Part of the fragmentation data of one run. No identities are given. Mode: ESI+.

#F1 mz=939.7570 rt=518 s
mass | height
:--- | :---
339.2200 | 177
340.2242 | 30
357.2307 | 564
358.2347 | 109
375.2415 | 140
376.2441 | 29
639.4854 | 1000
640.4899 | 380
641.4938 | 85

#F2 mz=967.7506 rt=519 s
mass | height
:--- | :---
339.2202 | 198
340.2221 | 36
357.2309 | 551
358.2346 | 89
375.2417 | 131
376.2453 | 32
639.4866 | 288
640.4871 | 112
667.4815 | 1000
668.4838 | 420
669.4833 | 86

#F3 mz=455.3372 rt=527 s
mass | height
:--- | :---
95.0843 | 54
107.0892 | 34
109.1037 | 57
115.0377 | 137
116.0414 | 72
121.0646 | 45
123.1218 | 64
135.1005 | 44
149.1016 | 53
155.0757 | 45
162.9757 | 38
165.0893 | 110
167.0229 | 36
187.1495 | 54
189.1677 | 65
199.1573 | 45
209.0757 | 36
210.9695 | 42
217.1627 | 53
247.1404 | 36
249.0269 | 37
269.1112 | 36
314.2737 | 90
317.1842 | 35
353.2468 | 35
373.2322 | 37
437.3171 | 49
455.3325 | 1000

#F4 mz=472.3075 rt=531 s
mass | height
:--- | :---
119.0882 | 30
134.0570 | 31
135.0308 | 21
136.0402 | 22
153.0426 | 54
160.0383 | 120
161.0417 | 30
178.0501 | 477
179.0494 | 41
196.0607 | 1000
197.0638 | 92
220.0631 | 67
238.0720 | 34
316.2981 | 36
354.2430 | 40
372.2506 | 67
454.2908 | 56
472.3035 | 205

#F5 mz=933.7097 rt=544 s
mass | height
:--- | :---
337.2023 | 57
355.2150 | 350
356.2191 | 71
360.2782 | 36
360.7827 | 20
373.2247 | 123
421.3120 | 37
421.8182 | 28
635.4542 | 1000
636.4583 | 365
637.4589 | 82

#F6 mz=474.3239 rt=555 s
mass | height
:--- | :---
132.0433 | 44
134.0601 | 67
153.0421 | 50
160.0395 | 187
161.0430 | 23
178.0502 | 636
179.0541 | 60
196.0606 | 1000
197.0641 | 89

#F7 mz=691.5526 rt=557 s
mass | height
:--- | :---
133.0908 | 35
143.0888 | 32
145.1095 | 43
195.0999 | 34
207.1425 | 38
281.1748 | 59
297.2863 | 36
307.2316 | 120
335.1480 | 41
335.2611 | 34
337.1017 | 55
337.2742 | 161
338.2773 | 52
355.2099 | 33
356.1920 | 34
358.2879 | 36
377.2690 | 1000
378.2666 | 204
379.2782 | 34
394.2386 | 34
411.2019 | 33
413.1760 | 50
513.3604 | 114
519.2968 | 49
540.0122 | 42
622.0290 | 171
689.3892 | 48
689.4424 | 33

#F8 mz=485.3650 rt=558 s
mass | height
:--- | :---
135.1144 | 8
156.9930 | 7
162.0762 | 6
165.0886 | 6
166.0951 | 11
185.1665 | 9
186.0677 | 17
187.0320 | 7
187.0747 | 12
214.0542 | 7
221.9116 | 6
232.0613 | 10
233.1973 | 7
233.2320 | 6
242.0421 | 9
316.3004 | 34
321.1903 | 8
321.2788 | 300
322.2809 | 75
323.2766 | 14
340.2976 | 7
423.2840 | 8
482.3384 | 9
483.3457 | 10
485.3617 | 1000

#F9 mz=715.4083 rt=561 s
mass | height
:--- | :---
136.0746 | 18
173.1324 | 19
231.0908 | 18
233.1890 | 18
247.1323 | 23
248.1359 | 20
307.2327 | 39
333.2401 | 18
335.2441 | 18
341.1436 | 17
349.1638 | 27
351.1661 | 18
355.2111 | 16
363.2866 | 18
377.2725 | 26
378.2710 | 20
385.1827 | 21
394.1967 | 18
407.1354 | 18
465.1453 | 20
465.2135 | 105
466.1354 | 17
466.2156 | 22
469.2752 | 33
491.2623 | 238
492.2642 | 82
553.3611 | 28
715.4026 | 1000

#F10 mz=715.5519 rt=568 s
mass | height
:--- | :---
321.2800 | 35
361.2723 | 719
362.2753 | 163
363.2769 | 24
375.2515 | 88
376.2561 | 32
376.3191 | 532
377.2665 | 1000
377.3216 | 109
378.2693 | 197
378.3176 | 21
379.2752 | 36
393.2078 | 31
395.2128 | 50

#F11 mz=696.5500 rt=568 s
mass | height
:--- | :---
189.1224 | 196
198.1284 | 285
358.2641 | 1000
358.7663 | 465
359.2671 | 122
359.7693 | 25
360.2619 | 21
361.2723 | 991
362.2762 | 87
377.2379 | 76

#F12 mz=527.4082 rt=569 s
mass | height
:--- | :---
98.9762 | 160
116.9867 | 39
123.1174 | 24
168.1176 | 25
177.1224 | 25
180.1164 | 27
189.1228 | 1000
190.1251 | 24
198.1282 | 674
199.1316 | 34
207.1335 | 27
210.1366 | 28
232.0608 | 28
321.2800 | 54
335.2263 | 58
358.2639 | 470
358.7676 | 207
359.2667 | 66
377.2380 | 276
378.2400 | 68

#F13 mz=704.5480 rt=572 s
mass | height
:--- | :---
98.9779 | 61
184.0771 | 31
189.1233 | 264
198.1279 | 153
321.2806 | 100
335.1942 | 28
358.2659 | 260
358.7660 | 193
359.2281 | 28
359.2678 | 80
361.2723 | 738
362.2740 | 444
363.2372 | 34
363.2859 | 385
364.2932 | 114
365.1456 | 29
365.2586 | 40
365.7535 | 39
366.2551 | 31
367.1694 | 33
367.2825 | 1000
368.2875 | 202
369.2833 | 38
377.2401 | 161
378.2472 | 38
393.2088 | 61
395.2113 | 58
397.2048 | 33

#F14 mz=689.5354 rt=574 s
mass | height
:--- | :---
149.1336 | 22
173.1335 | 29
179.1030 | 22
180.1012 | 23
191.0720 | 21
218.1209 | 25
223.1226 | 21
225.0739 | 26
234.1119 | 24
253.0873 | 23
253.1497 | 50
282.2764 | 27
309.1755 | 27
335.1968 | 35
335.2551 | 642
336.2610 | 99
337.1111 | 45
361.2819 | 23
375.2543 | 49
377.2667 | 1000
378.2729 | 226
379.2795 | 69
396.1873 | 22
405.1095 | 21
449.2667 | 24
513.3727 | 38
575.4953 | 21
687.4727 | 23

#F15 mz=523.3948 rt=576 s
mass | height
:--- | :---
109.0990 | 44
117.0666 | 37
132.0775 | 36
135.1181 | 30
137.0952 | 50
144.0818 | 1000
145.0867 | 113
149.0972 | 52
155.0087 | 103
156.0794 | 127
163.1135 | 43
165.0932 | 233
175.1108 | 36
184.0681 | 74
185.1127 | 60
203.1810 | 35
215.9079 | 44
235.2053 | 36
245.1279 | 146
253.0770 | 34
303.2670 | 35
321.0910 | 34
332.3004 | 52
333.2419 | 33
392.3189 | 49
428.3657 | 92
447.2824 | 34
480.3509 | 35

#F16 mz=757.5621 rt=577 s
mass | height
:--- | :---
165.0913 | 158
184.0735 | 76
201.1603 | 66
245.0462 | 228
246.0424 | 49
247.1734 | 78
275.2068 | 114
285.0802 | 88
291.1981 | 57
353.2686 | 213
354.2732 | 61
357.2780 | 398
358.2853 | 110
365.1632 | 49
377.2673 | 976
378.2719 | 378
379.2762 | 73
383.1525 | 51
399.2549 | 100
400.2560 | 77
401.2683 | 116
403.2834 | 1000
404.2875 | 297
426.2744 | 84
427.2722 | 58
428.2883 | 73
461.2673 | 85
479.2910 | 72

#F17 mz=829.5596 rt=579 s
mass | height
:--- | :---
151.0773 | 54
277.2125 | 67
321.1099 | 21
426.2757 | 1000
427.2809 | 768
428.2885 | 96
438.2648 | 21
463.2100 | 23
477.3220 | 27
479.2676 | 21
485.3692 | 25
574.3270 | 25
829.5591 | 335

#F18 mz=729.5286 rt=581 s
mass | height
:--- | :---
197.1201 | 83
243.1445 | 22
263.2388 | 25
319.1961 | 24
337.2036 | 89
337.2752 | 26
374.2591 | 289
374.7598 | 130
375.2527 | 244
376.2562 | 59
377.2670 | 1000
378.2700 | 153
393.2340 | 26

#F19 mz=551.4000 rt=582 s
mass | height
:--- | :---
95.0853 | 40
109.1017 | 46
131.0019 | 197
133.1024 | 37
135.1172 | 36
149.0124 | 246
150.0164 | 36
167.0249 | 144
197.1201 | 278
206.1271 | 34
223.0481 | 46
243.1434 | 30
245.2274 | 36
263.2387 | 107
264.2402 | 35
319.1950 | 326
320.1998 | 75
337.2062 | 1000
337.2769 | 78
338.2081 | 167
339.2081 | 48
355.2199 | 44
369.3340 | 30
374.2579 | 161
374.7647 | 89
393.2325 | 82
394.2315 | 29
535.3165 | 36

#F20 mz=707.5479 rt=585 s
mass | height
:--- | :---
335.1785 | 22
353.2671 | 757
354.2734 | 129
355.2715 | 31
375.2516 | 533
376.2568 | 135
377.2677 | 1000
378.2700 | 204
379.2718 | 42

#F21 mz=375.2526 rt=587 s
mass | height
:--- | :---
98.9714 | 63
109.1038 | 61
117.0709 | 55
135.1190 | 81
136.0369 | 73
142.9760 | 47
149.0122 | 61
154.0600 | 99
155.0201 | 89
158.9640 | 48
170.0332 | 48
172.0153 | 55
172.9856 | 75
174.9920 | 55
176.9765 | 50
187.0024 | 61
190.9912 | 61
193.1181 | 48
207.1369 | 55
217.0298 | 48
226.0283 | 47
227.0350 | 58
281.0576 | 55
315.2390 | 47
317.1796 | 143
335.1939 | 84
349.1989 | 61
375.2523 | 1000

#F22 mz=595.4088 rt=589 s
mass | height
:--- | :---
95.0841 | 26
151.0756 | 23
159.1030 | 43
165.0902 | 40
209.1522 | 21
285.1436 | 20
297.2081 | 44
315.2235 | 32
317.1794 | 1000
317.2391 | 35
318.1816 | 180
319.1738 | 55
335.1889 | 583
336.1938 | 101
337.2018 | 32
339.2970 | 30
340.2975 | 24
353.2070 | 40
358.1960 | 21
497.3408 | 30
525.3820 | 44
593.3668 | 24

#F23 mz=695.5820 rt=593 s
mass | height
:--- | :---
125.0219 | 39
177.1358 | 22
189.1589 | 25
339.2872 | 844
340.2951 | 154
341.1544 | 22
346.1616 | 21
375.2525 | 591
376.2543 | 663
377.2607 | 175
378.2722 | 46
379.1759 | 29
379.2825 | 1000
380.2876 | 157
381.2899 | 42
383.1730 | 22

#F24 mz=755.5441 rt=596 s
mass | height
:--- | :---
343.2628 | 21
374.3025 | 173
375.2498 | 1000
376.2538 | 276
377.2592 | 53
399.2499 | 181
400.2563 | 99
401.2681 | 208
402.2697 | 56
403.2830 | 509
404.2864 | 141
405.2898 | 22
407.2752 | 22

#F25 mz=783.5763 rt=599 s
mass | height
:--- | :---
343.2605 | 23
375.2523 | 26
401.2654 | 100
402.2711 | 29
403.2826 | 1000
404.2860 | 275
405.2890 | 35

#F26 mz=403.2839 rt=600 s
mass | height
:--- | :---
81.0712 | 100
98.9804 | 66
113.0413 | 49
116.9697 | 100
117.0728 | 52
117.9667 | 59
131.0872 | 72
133.9754 | 127
134.9958 | 66
148.9621 | 57
149.9922 | 47
151.0796 | 51
153.0406 | 50
163.1477 | 81
176.9506 | 58
179.0846 | 48
188.9536 | 50
269.1128 | 52
300.9708 | 50
311.9511 | 54
316.1740 | 47
331.9482 | 71
343.2578 | 73
353.9488 | 47
373.9664 | 61
375.9674 | 50
397.9666 | 70
403.2842 | 1000

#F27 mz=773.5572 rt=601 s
mass | height
:--- | :---
333.2423 | 35
343.2650 | 49
393.2620 | 898
394.2628 | 199
395.2672 | 26
401.2680 | 104
402.2695 | 43
403.2823 | 1000
404.2845 | 243
405.2927 | 45

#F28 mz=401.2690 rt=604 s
mass | height
:--- | :---
105.0643 | 64
107.0835 | 69
115.9646 | 250
116.9729 | 78
117.9606 | 65
118.0733 | 80
118.9634 | 61
128.9622 | 70
131.9767 | 85
133.9735 | 137
136.0420 | 61
145.1032 | 146
148.9566 | 72
159.1079 | 64
159.9718 | 87
175.0615 | 64
179.9793 | 65
183.1192 | 72
207.1156 | 65
290.9301 | 68
311.9445 | 77
319.1934 | 79
329.9543 | 78
331.9599 | 67
373.9639 | 90
375.9605 | 66
393.9654 | 100
401.2663 | 1000

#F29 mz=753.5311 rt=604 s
mass | height
:--- | :---
375.2514 | 870
376.2532 | 212
401.2665 | 1000
402.2699 | 243
403.2811 | 111

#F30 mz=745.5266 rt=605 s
mass | height
:--- | :---
333.2398 | 27
375.2513 | 1000
376.2552 | 232
377.2592 | 38
393.2619 | 868
394.2656 | 244
395.2661 | 39

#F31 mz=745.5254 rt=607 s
mass | height
:--- | :---
125.0215 | 29
333.2426 | 29
375.2510 | 1000
376.2549 | 226
377.2568 | 31
393.2616 | 930
394.2653 | 232
395.2680 | 23

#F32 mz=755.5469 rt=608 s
mass | height
:--- | :---
125.0199 | 27
293.2525 | 22
375.2509 | 1000
376.2544 | 255
377.2580 | 31
401.2680 | 87
403.2823 | 660
404.2864 | 182

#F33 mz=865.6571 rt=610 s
mass | height
:--- | :---
227.1057 | 62
321.2774 | 68
403.2818 | 271
404.2878 | 100
405.2908 | 27
483.3439 | 165
484.3533 | 281
485.3610 | 1000
486.3646 | 279
487.3703 | 48

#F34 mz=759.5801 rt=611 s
mass | height
:--- | :---
184.0710 | 46
375.2508 | 31
379.2390 | 27
379.2819 | 184
401.2683 | 83
403.2824 | 1000
404.2858 | 246
405.2905 | 50

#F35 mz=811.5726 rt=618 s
mass | height
:--- | :---
401.2669 | 232
402.2709 | 57
433.2934 | 1000
434.2960 | 286
435.2997 | 44

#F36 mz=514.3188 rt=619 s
mass | height
:--- | :---
95.0820 | 63
132.0466 | 112
134.0581 | 371
154.0510 | 76
160.0395 | 496
161.0438 | 116
166.0513 | 105
178.0515 | 1000
179.0540 | 187
196.0574 | 100
216.1076 | 73
220.0609 | 106
238.0719 | 486
239.0759 | 70
242.1161 | 96
260.1360 | 88
354.2404 | 280
355.2491 | 101
372.2544 | 788
373.2571 | 249
394.2758 | 155
395.2806 | 116
412.2866 | 887
413.2900 | 263
454.3011 | 186
472.2249 | 63
472.2991 | 74
514.3157 | 278

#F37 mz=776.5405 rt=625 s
mass | height
:--- | :---
209.1201 | 78
218.1257 | 65
398.2592 | 198
398.7610 | 98
399.2624 | 32
401.2668 | 1000
402.2701 | 118

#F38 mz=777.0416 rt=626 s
mass | height
:--- | :---
209.1201 | 68
218.1257 | 59
398.2592 | 194
398.7609 | 97
399.2618 | 30
401.2668 | 1000
402.2702 | 159

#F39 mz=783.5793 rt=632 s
mass | height
:--- | :---
401.2671 | 1000
402.2703 | 280
403.2723 | 42
405.2986 | 948
406.3011 | 78
421.2618 | 33

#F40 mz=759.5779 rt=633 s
mass | height
:--- | :---
377.2669 | 1000
378.2694 | 254
379.2743 | 40
401.2665 | 31
402.2678 | 36
405.2983 | 847
406.3011 | 223
407.3055 | 27

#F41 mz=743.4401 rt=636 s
mass | height
:--- | :---
171.1269 | 14
191.1756 | 13
203.1814 | 13
326.1962 | 12
335.2645 | 23
354.1835 | 12
363.1613 | 16
363.2882 | 29
364.2950 | 17
365.1295 | 17
377.2614 | 18
389.2733 | 49
391.1820 | 13
401.2716 | 106
402.2679 | 29
403.2198 | 13
405.2980 | 161
406.3081 | 26
415.2282 | 13
443.2244 | 15
465.2106 | 179
465.3586 | 14
466.2188 | 47
519.2939 | 82
520.3077 | 35
521.3122 | 16
581.3973 | 18
743.4337 | 1000

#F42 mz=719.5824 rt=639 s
mass | height
:--- | :---
335.2548 | 22
360.2780 | 52
363.2876 | 1000
364.2930 | 216
365.2963 | 32
368.2755 | 30
377.2658 | 321
378.2695 | 55
379.2814 | 313
380.2840 | 62

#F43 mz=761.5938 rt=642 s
mass | height
:--- | :---
305.2849 | 29
377.2669 | 185
378.2704 | 44
379.2823 | 471
380.2857 | 107
405.2983 | 1000
406.3019 | 259
407.3035 | 31

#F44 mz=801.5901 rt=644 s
mass | height
:--- | :---
359.2587 | 46
401.2676 | 42
402.2711 | 51
403.2812 | 23
405.2988 | 469
406.3002 | 119
416.2783 | 24
417.2864 | 24
419.2777 | 1000
420.2804 | 292
421.2859 | 33
799.4528 | 35

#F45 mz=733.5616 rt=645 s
mass | height
:--- | :---
319.2621 | 25
377.2665 | 1000
378.2705 | 253
379.2803 | 146
380.2844 | 25

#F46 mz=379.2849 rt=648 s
mass | height
:--- | :---
91.0556 | 174
93.0728 | 108
95.0485 | 100
95.0856 | 100
105.0728 | 142
113.0569 | 139
119.0826 | 80
121.0988 | 70
131.0013 | 76
133.0984 | 90
135.1181 | 148
136.0387 | 76
161.1354 | 69
169.0011 | 69
170.9965 | 92
185.0195 | 93
185.1323 | 85
187.0099 | 84
189.0039 | 175
194.1231 | 71
199.0143 | 69
201.0152 | 72
203.0202 | 98
216.0202 | 77
289.1781 | 80
337.1722 | 69
377.2627 | 74
379.2832 | 1000

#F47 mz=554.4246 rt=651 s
mass | height
:--- | :---
112.0294 | 62
131.0003 | 71
135.1178 | 43
149.0117 | 118
191.0246 | 97
198.1246 | 76
207.1326 | 131
223.0502 | 187
244.1496 | 190
245.1534 | 35
247.2412 | 73
265.2536 | 94
321.2080 | 221
322.2125 | 68
337.2058 | 55
339.2219 | 1000
339.2881 | 101
340.2258 | 179
341.2192 | 37
343.2079 | 38
357.2327 | 214
358.2468 | 37
376.2775 | 210
376.7717 | 92
395.2446 | 164
396.2575 | 61
413.2595 | 97
414.2519 | 35

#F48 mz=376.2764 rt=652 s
mass | height
:--- | :---
95.0864 | 46
98.9753 | 53
107.0842 | 35
109.0997 | 39
113.1275 | 24
121.0701 | 43
121.1014 | 56
131.0008 | 77
135.1167 | 49
149.0126 | 146
163.1450 | 25
163.1790 | 23
167.0239 | 115
168.0344 | 25
198.1306 | 30
223.0491 | 91
247.2432 | 37
259.1279 | 40
265.2565 | 76
321.2117 | 254
322.2193 | 26
339.2208 | 1000
339.2856 | 37
340.2249 | 138
343.2174 | 27
357.2314 | 158
358.2479 | 40
362.2372 | 40

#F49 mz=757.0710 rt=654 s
mass | height
:--- | :---
210.1281 | 31
376.3220 | 31
379.2816 | 231
380.2866 | 38
388.2743 | 21
400.2773 | 36
400.7780 | 20
403.2823 | 1000
404.2868 | 164

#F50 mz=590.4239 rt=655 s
mass | height
:--- | :---
95.0855 | 92
98.9759 | 129
109.1002 | 88
134.9993 | 54
135.1154 | 92
180.1206 | 77
189.1232 | 298
191.0248 | 85
198.1279 | 114
201.0060 | 120
210.1267 | 413
219.0098 | 61
285.2613 | 67
321.2793 | 52
335.2218 | 98
359.2272 | 1000
360.2297 | 229
361.2375 | 65
363.2193 | 84
377.2357 | 751
378.2039 | 51
378.2377 | 151
400.2712 | 237
400.7795 | 98
401.2324 | 318
402.2419 | 83
419.2484 | 174
420.2461 | 138

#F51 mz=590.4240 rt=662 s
mass | height
:--- | :---
98.9760 | 43
107.0859 | 40
134.9945 | 38
149.1347 | 37
173.0087 | 44
180.1137 | 40
189.1216 | 92
198.1274 | 68
201.0083 | 54
210.1280 | 1000
211.1306 | 55
219.0171 | 147
219.1336 | 412
303.2681 | 63
321.2783 | 330
322.2833 | 81
335.2271 | 119
359.2245 | 790
360.2302 | 194
363.2220 | 59
377.2371 | 601
378.2402 | 162
400.2742 | 369
400.7787 | 173
401.2363 | 382
402.2405 | 114
419.2483 | 247
420.2493 | 60

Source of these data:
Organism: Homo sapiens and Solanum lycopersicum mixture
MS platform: maXis
Extract: 70/30 methanol/water, SPE Oasis HLB
Material: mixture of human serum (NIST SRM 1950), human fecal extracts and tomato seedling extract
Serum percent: 0
Project: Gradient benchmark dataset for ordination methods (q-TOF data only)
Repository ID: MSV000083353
